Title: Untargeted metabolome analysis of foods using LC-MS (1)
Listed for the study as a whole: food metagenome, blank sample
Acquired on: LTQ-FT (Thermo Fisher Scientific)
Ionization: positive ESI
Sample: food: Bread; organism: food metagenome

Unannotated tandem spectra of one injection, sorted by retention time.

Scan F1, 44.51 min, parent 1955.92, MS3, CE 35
mz|rel_int
1942.7283|999
1896.7034|748
1938.5251|598
1909.3059|473
1865.9067|422
1952.4802|128
1951.1794|119
1928.7761|103
1933.0925|103
1869.8850|88
1934.1746|79
1947.5369|78
1904.3962|67
1895.2161|66
1940.4412|62
1946.7065|61
1941.3196|53
1858.5144|52
1875.5344|38
1377.4507|36
1884.9756|34
1927.4299|33

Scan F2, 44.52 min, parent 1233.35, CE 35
mz|rel_int
1212.3092|999
1176.3147|820
1096.5959|713
1171.0846|619
1124.3805|574
1204.0563|566
1184.1729|559
1125.4075|538
1085.3497|450
1113.2488|375
1098.0840|320
1214.5929|316
766.3851|244
1210.8168|244
1185.3210|234
1201.7917|202
1114.2411|186
1034.0308|143
719.5656|127
1018.3417|116
678.8090|105
676.4689|95

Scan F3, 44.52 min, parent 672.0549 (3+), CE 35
mz|rel_int
1910.8602|999
1953.0852|625
1976.9886|494
1976.1923|461
1842.3153|460
1940.3593|382
1973.7086|373
1895.6273|336
1982.1912|286
1843.7596|273
1943.6508|261
1977.7458|251
1937.5363|247
1883.0383|213
1932.4410|189
1874.7332|164
1983.2155|163
1820.3048|157
1969.8391|153
1989.5608|149
1939.0680|148
1990.3727|146

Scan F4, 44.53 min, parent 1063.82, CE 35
mz|rel_int
1046.1172|999
937.5629|188
1007.0884|156
813.4370|155
1035.5397|155
942.8259|131
1003.2109|123
952.8290|101
1049.0079|77
1030.4685|53
803.6567|51
860.9619|49
1040.6836|42
978.9128|41

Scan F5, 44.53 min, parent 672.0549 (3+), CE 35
mz|rel_int
610.7260|999
915.6104|447
1983.5310|179
810.6191|127
1949.1472|125
1978.2800|99
1958.8591|96
1986.1656|91
540.8279|48
1951.3876|38
1990.0072|37
1995.3290|33
1987.6505|31

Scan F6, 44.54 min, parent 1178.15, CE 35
mz|rel_int
952.2632|999
1137.7021|843
1036.4749|803
1155.3264|654
1160.3878|541
1137.0117|400
469.2595|262
1157.7284|239
1142.3844|236
1152.3701|229
337.1447|224
953.7471|200
1065.7317|200
932.7812|177
1150.2529|158
373.1260|156
728.2471|149
790.3271|133
444.1797|130
581.3888|129
1133.5151|109
1094.4791|104

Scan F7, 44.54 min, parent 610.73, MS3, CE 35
mz|rel_int
540.7808|999
478.3174|70
211.0060|64
603.5992|50
534.7202|37
559.8996|31

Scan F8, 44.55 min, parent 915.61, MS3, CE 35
mz|rel_int
878.0757|999
482.3337|968
618.6302|863
577.5285|192

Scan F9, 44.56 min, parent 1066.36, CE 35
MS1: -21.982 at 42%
mz|rel_int
1009.0226|999
1048.0205|412
1010.1221|353
1049.1147|294
598.5762|216
923.0317|195
694.6619|143
824.2173|121
951.4209|115
1004.0112|108
932.2384|104
978.2712|101
952.7927|93
935.3466|87
448.3042|71
564.3540|67
712.5745|66
370.1408|63
695.3714|46
1037.9408|42
802.2844|39
867.3032|31

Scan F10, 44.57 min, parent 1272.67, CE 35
mz|rel_int
1027.6677|999
1258.0525|702
1260.3596|580
1073.6113|537
1151.0846|475
1252.5455|461
883.1699|448
1003.5736|426
1071.4319|389
1254.8174|346
1229.4222|221
1244.9656|212
830.1809|181
917.4491|155
700.5020|121
1167.2728|111
1208.5726|81
1255.7914|59

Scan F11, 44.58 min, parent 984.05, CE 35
mz|rel_int
972.0459|999
834.8187|974
864.5050|890
844.1028|338
957.7396|307
686.2970|269
965.7760|256
964.9128|253
885.6439|213
898.6479|213
465.4394|205
882.4015|205
969.3597|194
658.3845|190
749.4362|183
617.5377|155
951.5768|148
957.1096|145
816.5177|106
920.6675|102
710.5059|99
958.8181|99

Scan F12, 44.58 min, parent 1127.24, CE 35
mz|rel_int
1074.5721|999
1069.7684|598
1054.9983|568
1061.7549|525
983.7229|490
862.4542|479
1108.9185|461
454.4927|399
514.4871|368
1073.4619|361
837.1104|330
1070.6653|320
1008.4873|296
1104.4982|295
739.6670|289
1033.3201|268
1019.6230|254
1098.7092|252
1118.6951|220
1031.9956|219
1028.6990|211
977.5397|203

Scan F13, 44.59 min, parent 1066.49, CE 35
mz|rel_int
1013.4114|999
880.7317|639
1027.9137|407
729.4759|397
958.2557|363
932.2950|339
981.3594|257
938.5621|234
1015.4021|231
590.3609|211
281.2989|210
483.7603|148
976.5667|146
840.6339|144
924.2189|142
920.1442|139
471.3600|112
493.3535|109
707.7769|103
999.6010|90
1038.8778|78
656.6073|73

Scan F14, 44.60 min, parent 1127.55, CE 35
mz|rel_int
993.3124|999
1069.7080|988
1109.3723|864
678.3932|749
905.6694|743
677.2269|731
978.4486|639
830.0348|620
1105.2717|613
1059.8911|553
1047.9388|538
1046.3772|514
922.6278|492
983.8008|463
552.1050|424
1066.1887|402
1076.8542|401
920.7129|400
1085.2383|394
1112.3987|390
1098.9994|380
1083.6997|361

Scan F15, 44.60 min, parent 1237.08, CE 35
mz|rel_int
1209.6135|999
1199.0416|651
1219.1650|420
1138.7544|396
1161.9541|298
1067.9404|253
1179.7585|233
1215.0369|206
1187.9856|155
1201.7644|152
708.9971|150
812.5579|147
907.6157|141
1139.6755|127
1088.4139|96
548.4977|89
1189.7070|83
1212.8754|83
1216.1797|77
882.9664|74
526.8865|66
1176.7306|64

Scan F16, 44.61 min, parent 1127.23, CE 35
mz|rel_int
1104.8837|999
1016.8701|460
1083.4646|459
672.6856|332
979.6260|320
1099.6849|258
727.4924|225
972.4305|222
1022.1475|203
598.1636|185
1056.0859|156
1076.6521|154
1080.7141|148
1098.4468|144
1038.1143|140
786.6162|129
576.9227|128
1095.8833|117
1109.2709|106
646.4369|96
384.8130|80
928.7823|79

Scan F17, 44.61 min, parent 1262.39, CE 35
mz|rel_int
1019.7217|999
854.5619|902
853.3278|612
1018.8737|520
740.5111|443
741.4204|335
1243.7328|311
983.5657|220
1020.8203|198
439.0347|163
837.2412|162
456.3059|160
627.5185|154
952.5210|154
709.7371|145
564.2230|134
855.3619|133
984.6582|129
982.7723|128
967.8445|120
704.5925|111
760.3900|111

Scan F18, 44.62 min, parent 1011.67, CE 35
mz|rel_int
993.6711|999
865.5509|902
992.9985|856
967.5964|782
990.5793|739
818.4484|589
292.9056|576
951.4819|543
784.9731|532
994.8501|502
861.0562|495
793.1085|431
977.0537|431
921.5485|412
949.7065|407
866.9718|404
773.2407|402
871.9277|377
588.3810|369
658.3621|356
991.3176|330
996.4163|326

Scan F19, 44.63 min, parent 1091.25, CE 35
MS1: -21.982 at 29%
mz|rel_int
900.6768|999
826.7404|807
932.4916|761
1023.6208|681
1046.5403|576
391.6865|559
1073.8324|444
777.6187|422
327.8752|422
856.2574|411
706.5361|394
762.5941|389
931.2527|369
978.5834|353
1062.6501|337
1055.5212|230
794.2547|216
461.3958|158
825.9296|143
812.0770|133

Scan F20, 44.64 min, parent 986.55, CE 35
mz|rel_int
950.0240|999
939.3960|968
776.4524|768
943.5625|768
967.9553|704
854.7366|632
918.9862|579
901.0352|576
973.1260|532
962.8740|482
855.5266|472
936.8873|469
972.1703|408
872.2650|387
906.8369|362
935.1263|359
958.4512|330
616.9167|327
354.4326|320
814.0833|315
822.4266|296
968.7847|277

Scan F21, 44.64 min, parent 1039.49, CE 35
mz|rel_int
1025.7975|999
1021.3315|341
982.0017|266
686.1643|154
445.1486|138
531.1029|127
667.5468|89
823.5670|84
694.1696|74
400.7843|58
307.8122|52
726.0231|31

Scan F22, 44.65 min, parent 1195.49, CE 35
mz|rel_int
1167.5942|999
1177.8154|337
986.0867|330
1098.9180|289
1000.5984|250
951.5635|246
1039.3455|215
655.4703|191
1176.4724|154
696.7117|133
1114.1118|130
948.4187|93
1163.4897|84
687.2125|79
823.4504|66
362.3983|64
1013.2859|57
885.9725|56
1064.6135|56
848.0941|46
1160.5112|46
752.3792|42

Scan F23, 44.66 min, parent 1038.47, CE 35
mz|rel_int
786.6007|999
977.8499|759
989.0096|703
755.4183|606
815.6765|596
861.5441|467
980.7725|343
812.7723|312
850.6259|238
961.4629|238
1012.9330|232
293.9474|215
872.2723|205
1022.6113|200
898.9080|189
923.2961|176
954.6134|165
685.6147|160
956.7814|110

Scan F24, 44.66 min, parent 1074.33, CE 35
mz|rel_int
653.3203|999
1032.5033|904
864.1176|568
870.4700|445
989.6492|301
1033.5679|295
987.9792|291
1014.3997|276
839.6803|264
798.2170|260
843.0913|254
933.5653|252
834.7247|220
815.8623|208
1015.1901|189
676.0001|185
942.3220|177
1060.1941|174
635.6069|160
843.7042|159
960.6505|151
925.4603|137

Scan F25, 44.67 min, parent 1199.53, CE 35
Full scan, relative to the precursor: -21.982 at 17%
mz|rel_int
1110.1100|999
1136.9609|985
1019.9484|409
1190.1804|380
1174.8145|380
1130.5272|335
1171.7272|321
1143.4937|316
941.0123|297
882.2504|293
945.7767|288
1185.3914|278
869.6200|259
653.1937|240
725.5248|224
1170.8457|217
1067.8885|204
937.6858|180
765.2493|161
1099.1276|141
1113.5778|139
876.1847|137

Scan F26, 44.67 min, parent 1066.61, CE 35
mz|rel_int
899.0958|999
951.2722|675
995.0146|498
1027.1890|494
1049.2014|487
1003.0631|420
1001.7410|415
1040.8167|286
799.3098|284
1048.0376|259
677.6228|253
1017.0377|213
648.1606|205
952.0731|197
925.5333|184
945.0715|173
938.5258|172
916.4950|168
1020.8066|154
885.5851|151
865.5520|143
821.4347|140

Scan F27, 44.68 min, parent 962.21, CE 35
mz|rel_int
951.0003|999
729.7609|814
788.5771|798
721.9182|761
907.3998|757
951.7185|741
824.7570|681
675.2835|638
783.3541|615
694.9200|581
589.4818|509
854.5245|499
874.2471|487
804.3190|471
952.8546|438
511.3790|427
944.5566|406
724.5496|360
879.5045|341
858.3013|274
917.0207|272
726.1379|260

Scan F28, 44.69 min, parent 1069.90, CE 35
mz|rel_int
1052.0173|999
1041.5552|788
974.5530|776
923.0768|747
984.7322|735
1039.1877|708
1043.0676|576
1054.2275|509
809.5636|428
1031.5570|417
1002.8884|361
610.3727|356
939.0007|349
990.7444|345
1034.1978|338
906.5137|325
873.3077|323
1004.5618|319
1017.1058|301
843.9384|301
766.8317|290
810.8823|290

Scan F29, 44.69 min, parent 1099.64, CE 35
mz|rel_int
1038.6313|999
1046.5560|607
957.6638|547
1069.8459|450
467.3712|400
756.4062|391
796.4548|276
840.3463|269
562.1008|250
903.4767|218
636.4427|196
302.9282|180
981.2698|170
1080.5732|128
782.9728|79

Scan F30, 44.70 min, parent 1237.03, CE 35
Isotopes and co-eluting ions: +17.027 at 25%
mz|rel_int
1197.4756|999
1182.2681|598
1117.5291|564
1218.2201|510
1198.0968|481
1018.6123|397
1215.4353|327
1172.6132|240
504.1667|209
982.3475|209
1218.9568|208
340.6800|182
1054.1150|157
838.5334|154
597.3832|150
841.2457|147
847.4474|119
1219.8755|110
977.4756|108
464.8248|101
1149.3999|86
902.4788|59

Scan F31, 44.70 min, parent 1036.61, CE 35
mz|rel_int
1010.6259|999
832.1940|936
1027.6960|731
761.1376|687
954.7908|671
917.5259|629
607.4989|457
1014.0074|433
681.1921|413
683.5183|331
945.8098|271
715.7589|270
706.8676|270
745.8680|270
846.7614|246
570.2491|186
590.4001|175
1016.2314|169
1015.5020|164
682.3075|162
585.3822|132
1018.8126|124

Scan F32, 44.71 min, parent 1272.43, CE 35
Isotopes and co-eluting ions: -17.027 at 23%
mz|rel_int
1229.2422|999
1254.5549|676
1230.8918|634
598.4332|533
1026.5342|525
1053.6488|517
1244.8306|468
648.2712|318
1159.9749|315
1241.9027|248
970.6215|215
1046.4661|214
552.7852|212
1237.2712|200
792.3604|178
721.0516|160
884.6749|106

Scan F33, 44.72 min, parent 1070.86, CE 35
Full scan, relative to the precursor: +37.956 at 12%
mz|rel_int
829.9919|999
722.7068|923
1052.6680|888
916.2146|766
996.7751|585
963.1821|542
912.1896|509
1023.0845|487
1044.9248|472
896.8094|411
924.2177|386
392.2430|386
1049.7805|350
698.3969|340
1053.5779|300
924.8257|298
910.1039|287
920.0358|250
856.5997|240
940.6599|240
824.5886|226
1061.5479|220

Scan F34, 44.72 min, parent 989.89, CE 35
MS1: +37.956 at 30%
mz|rel_int
971.5488|999
904.5074|730
961.4564|658
962.1282|626
946.5327|591
981.6904|502
924.3707|487
925.0109|472
973.6914|414
914.4116|410
931.3004|388
976.7450|379
963.7876|370
945.8873|359
972.6720|351
903.1835|333
787.4968|330
927.5876|316
922.1167|308
917.9530|301
928.4080|295
881.8330|286

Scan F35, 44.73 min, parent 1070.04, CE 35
mz|rel_int
1051.8840|999
1053.6743|618
1046.6199|585
745.5248|557
1048.1792|490
939.9647|454
998.0676|433
1036.4972|406
1033.5830|370
928.0776|337
1016.0669|329
1035.3275|327
1012.6970|301
1037.3696|280
949.6156|279
976.6431|235
860.0664|223
711.4823|214
1038.3274|212
752.3648|209
353.1276|199
1041.9224|192

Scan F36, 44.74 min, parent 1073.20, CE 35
mz|rel_int
807.5228|999
942.6077|485
726.4453|223
926.5311|183
1002.4438|136
585.8668|136
793.7689|124
1056.6031|123
1055.5785|118
846.6089|107
806.2499|94
395.0764|80
800.7793|67
831.9160|60
776.8978|60

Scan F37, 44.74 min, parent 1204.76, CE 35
mz|rel_int
1154.8638|999
1161.0870|630
1182.1829|489
876.1647|391
682.1813|319
577.4563|292
946.6367|260
1137.6744|221
1071.7654|221
830.6010|220
837.7097|216
425.9963|216
1131.9897|207
712.6406|197
903.8103|195
980.3872|193
836.6346|182
967.9297|181
1083.2034|181
1074.8145|180
582.5619|171
1104.3795|171

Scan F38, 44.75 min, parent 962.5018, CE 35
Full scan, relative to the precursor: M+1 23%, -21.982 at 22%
mz|rel_int
943.9743|999
896.2394|679
919.3731|657
923.7358|637
909.5246|627
942.7673|599
933.8360|586
941.1437|572
890.0955|471
880.1988|407
912.7465|405
923.0720|400
915.9931|390
951.7368|386
914.7869|364
795.3530|357
807.8997|351
906.9252|335
729.6048|319
906.1244|310
668.2894|299
802.0911|288

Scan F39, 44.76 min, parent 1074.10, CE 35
mz|rel_int
870.0588|999
1032.4531|989
653.4094|967
842.9957|400
864.0952|358
1033.4615|333
1015.0468|318
1019.0424|318
1057.0299|315
1012.8401|288
1035.0798|246
635.4922|234
833.7660|230
941.0461|219
743.3811|206
815.4689|184
943.5304|183
1055.7052|176
1002.2764|169
1019.8828|168
1026.6296|168
1059.5585|157

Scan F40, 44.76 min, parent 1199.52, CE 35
mz|rel_int
1031.1223|999
1041.6929|877
1089.5442|630
460.3210|472
1117.5470|467
1181.2836|444
1178.5040|437
950.6160|429
1057.5841|401
1022.8173|385
945.5820|372
1050.6177|366
1164.5999|356
860.6139|328
1160.7557|327
1125.7488|311
1172.3494|275
1090.5591|274
556.2010|267
1134.6770|240
1137.7471|224
1182.7336|150

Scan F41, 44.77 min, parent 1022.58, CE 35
mz|rel_int
1003.4897|999
1008.4099|718
962.7554|655
987.8324|623
1007.5498|618
986.6479|472
947.7670|437
890.1929|422
1005.6615|377
784.1531|357
968.7515|324
995.7095|303
749.4727|295
952.9324|289
909.1721|278
895.3057|266
1009.6245|257
958.6615|249
925.3439|248
743.0736|245
1004.5092|239
946.1592|238

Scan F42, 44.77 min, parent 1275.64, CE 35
mz|rel_int
1258.7913|999
1256.6334|459
1261.4535|404
747.0555|329
756.1029|304
937.7853|249
1162.7886|236
1259.8286|167
740.8816|153
720.3887|117
794.6243|40

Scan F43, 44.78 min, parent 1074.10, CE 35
mz|rel_int
1023.7310|999
1031.6711|863
869.9966|825
653.7465|668
1058.0997|641
1042.0428|627
991.3401|552
1032.6024|468
921.6830|444
906.9641|439
952.1091|350
635.3232|334
957.1016|286
490.0901|281
843.8864|253
1025.7787|227
996.7771|218
935.7518|215
1044.5079|206
1056.4755|204
625.2550|192
838.8639|191

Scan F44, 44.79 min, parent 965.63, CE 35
mz|rel_int
936.4129|999
947.5540|993
941.3806|585
935.5713|497
937.5444|487
940.5211|441
746.2634|420
913.1282|404
932.3750|326
893.7528|318
910.4839|309
831.3297|243
950.5456|227
848.3162|227
929.4865|225
923.7128|215
690.7752|205
871.5279|205
846.6066|200
510.1680|198
790.2269|189
852.6550|183

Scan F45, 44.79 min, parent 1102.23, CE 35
mz|rel_int
1002.3259|999
1084.7603|612
1078.2836|593
1055.9197|510
1087.5889|506
1067.7913|499
1080.8374|478
854.6376|475
1044.4224|474
983.1940|450
654.5483|401
886.1798|287
742.9009|273
1012.5371|262
1000.9365|260
1027.7615|258
920.4562|249
841.6211|217
919.4878|217
1026.9492|207
733.1457|205
1030.4264|192

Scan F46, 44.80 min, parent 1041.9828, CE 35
mz|rel_int
1023.8059|999
949.7489|886
951.4293|628
1032.6345|614
968.5184|558
927.7205|472
1014.0199|447
984.5212|362
827.4926|353
962.1465|332
960.8153|306
878.1719|304
853.6421|294
895.6251|278
921.6807|266
902.0927|238
969.1564|234
966.9791|220
931.6327|216
452.2947|212
479.2809|206
924.0588|203

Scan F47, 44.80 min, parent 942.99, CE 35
mz|rel_int
913.4366|999
925.6230|905
902.4323|757
930.5976|696
861.7171|683
917.3373|666
924.6411|652
612.5419|638
854.3458|625
733.4902|616
762.1141|614
852.1993|481
717.7139|471
870.5661|458
893.2990|423
835.2351|416
928.2247|412
776.2508|374
697.7796|364
704.4760|336
749.2442|320
898.7258|319

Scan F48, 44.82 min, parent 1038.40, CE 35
mz|rel_int
955.6305|999
989.7156|968
1027.1187|926
1021.4775|793
954.8151|778
953.5026|673
1020.4939|648
1011.2026|602
1006.1392|547
1017.5640|484
922.3702|478
982.6682|461
834.0535|446
1015.4858|440
1028.6931|438
931.5618|432
910.6718|366
805.4740|351
753.2776|350
720.4298|343
930.6014|332
889.6195|250

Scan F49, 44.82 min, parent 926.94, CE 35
mz|rel_int
908.5753|999
909.4507|438
901.9191|373
902.7217|290
917.8755|236
881.3434|226
864.2186|217
882.1642|207
905.9735|201
888.6796|192
867.8163|179
782.9321|177
860.7164|174
870.0701|170
837.2827|147
469.3278|142
813.5088|139
861.5757|139
536.5492|137
892.0688|135
745.5286|135
682.0959|135

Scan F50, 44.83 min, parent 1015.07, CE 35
mz|rel_int
852.7577|999
451.3898|893
987.9696|661
739.9385|648
517.3087|630
635.5269|474
808.0697|462
996.4287|365
912.3623|255
337.8123|243
984.6487|200

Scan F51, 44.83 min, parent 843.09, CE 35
mz|rel_int
830.4272|999
709.8687|901
807.2471|798
824.7532|752
777.2831|714
717.1731|670
832.2786|587
828.9301|542
795.1495|503
741.7382|494
680.5916|487
833.0023|485
826.5596|470
823.3798|458
766.9277|456
724.6270|441
815.2339|422
460.8894|405
428.4766|379
813.5866|301
809.1593|291
834.6432|280

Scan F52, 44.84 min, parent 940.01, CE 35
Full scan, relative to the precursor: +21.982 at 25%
mz|rel_int
889.8047|999
921.0833|497
921.9443|466
904.6038|363
894.4140|319
916.3580|310
922.6855|307
911.8045|289
797.8203|268
925.4724|248
817.6066|246
793.5430|241
926.7386|239
920.1840|194
883.8279|184
923.8983|172
881.0810|171
753.2563|168
887.7988|168
919.2636|164
837.8705|163
867.1349|147

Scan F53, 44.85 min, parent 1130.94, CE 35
mz|rel_int
1112.4639|999
1113.6455|954
1091.9889|688
1060.7340|584
995.9543|489
1081.0315|448
930.2676|432
1007.8616|395
969.0314|369
891.6097|347
893.3108|341
894.4882|326
1108.9175|310
1095.6681|296
1044.0847|289
436.3375|264
889.5725|262
1097.0105|225
966.5894|221
1105.8666|190
982.0317|186
953.0317|185

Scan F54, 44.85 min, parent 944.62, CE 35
mz|rel_int
818.6791|999
889.9615|926
900.5506|811
936.0154|754
719.6961|734
926.7039|642
785.4252|477
782.8380|362
913.3826|342
908.5206|217
510.9725|209
916.4849|195
814.6776|192
529.3654|187
707.4113|166
904.3557|144
935.1155|144
734.2440|141
891.5416|135
781.1648|110
662.4774|97
855.9548|93

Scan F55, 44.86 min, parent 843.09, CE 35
mz|rel_int
809.8754|999
664.3885|862
826.4699|566
824.2300|545
800.4102|500
728.4169|441
814.7086|413
504.4297|382
401.1843|370
731.6177|292
671.4364|258
705.9638|253
580.6972|244
321.9304|207
584.6514|199
536.5831|188
275.2378|185
682.8151|169
713.5154|155
730.6426|133
272.8340|129

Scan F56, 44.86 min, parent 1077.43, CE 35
mz|rel_int
1055.1292|999
1011.6455|759
987.2777|673
1002.4468|616
942.6575|590
1058.7893|586
1019.7268|478
988.1038|466
908.8201|421
1025.2489|411
943.4886|409
923.2770|385
874.4214|372
899.5172|372
775.6785|371
959.3066|355
1068.6732|338
1035.1575|332
1060.4041|324
905.5542|321
1059.7852|315
934.1073|312

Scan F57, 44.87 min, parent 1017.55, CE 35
mz|rel_int
969.8749|999
921.8391|711
989.6226|458
848.5688|447
1000.5905|408
887.5435|139
952.1285|123
982.5024|121
1005.5974|50
917.3434|42
947.4270|38

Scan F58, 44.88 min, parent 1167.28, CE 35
mz|rel_int
1043.9158|999
1131.3574|620
872.6117|607
936.8859|486
1149.4868|452
1078.1759|414
953.0990|412
875.9991|392
941.7155|351
1083.5564|349
942.4729|343
1119.0320|334
1054.6793|331
537.2208|330
1117.6348|325
943.9590|278
1122.7999|273
728.5978|230
528.5432|218
921.4708|214
830.9172|205
889.5948|205

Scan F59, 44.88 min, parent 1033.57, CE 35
mz|rel_int
808.3352|999
625.1890|987
556.4473|675
985.4810|599
1008.7278|568
904.1895|405
406.3829|393
983.7554|310
738.7672|287
653.9648|202
806.4261|202

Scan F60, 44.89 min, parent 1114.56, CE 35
mz|rel_int
1053.4968|999
1098.5063|772
875.8528|464
1000.7538|415
629.8169|251
1072.7612|242
1071.0332|228
1103.5936|209
459.8199|178
1112.9722|155
806.1696|103
860.7239|93
680.4023|82
967.2335|66

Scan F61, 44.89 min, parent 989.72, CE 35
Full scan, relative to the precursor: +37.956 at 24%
mz|rel_int
906.9814|999
968.0955|910
975.6969|573
971.3236|420
966.2412|362
955.9500|355
789.1599|344
963.1013|316
946.0256|311
914.6372|298
935.3492|290
976.5818|275
957.7693|255
947.5947|242
828.5270|222
950.6971|219
970.0198|213
962.2881|209
726.5934|201
981.6458|199
887.8136|187
913.1823|186

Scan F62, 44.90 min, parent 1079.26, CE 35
mz|rel_int
864.0981|999
1057.3993|987
1000.5034|981
955.0453|930
986.6272|842
837.4099|755
1065.1071|719
1060.7200|697
1055.0990|691
1048.8264|504
1061.6787|499
915.0425|478
801.6812|426
1033.7864|406
1047.3674|372
1053.5402|354
758.6118|354
482.1841|348
915.6598|334
861.8928|297
948.0403|253
582.4386|229

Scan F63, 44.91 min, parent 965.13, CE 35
mz|rel_int
921.8223|999
952.9446|980
941.2762|719
950.9167|652
936.5043|617
949.5737|585
903.7641|580
802.3640|529
937.7567|528
946.6722|497
916.9193|489
789.1234|476
887.6001|472
864.8774|462
890.5817|439
942.7163|428
947.2893|422
829.6666|407
945.7051|407
939.5901|400
944.9014|360
833.8780|345
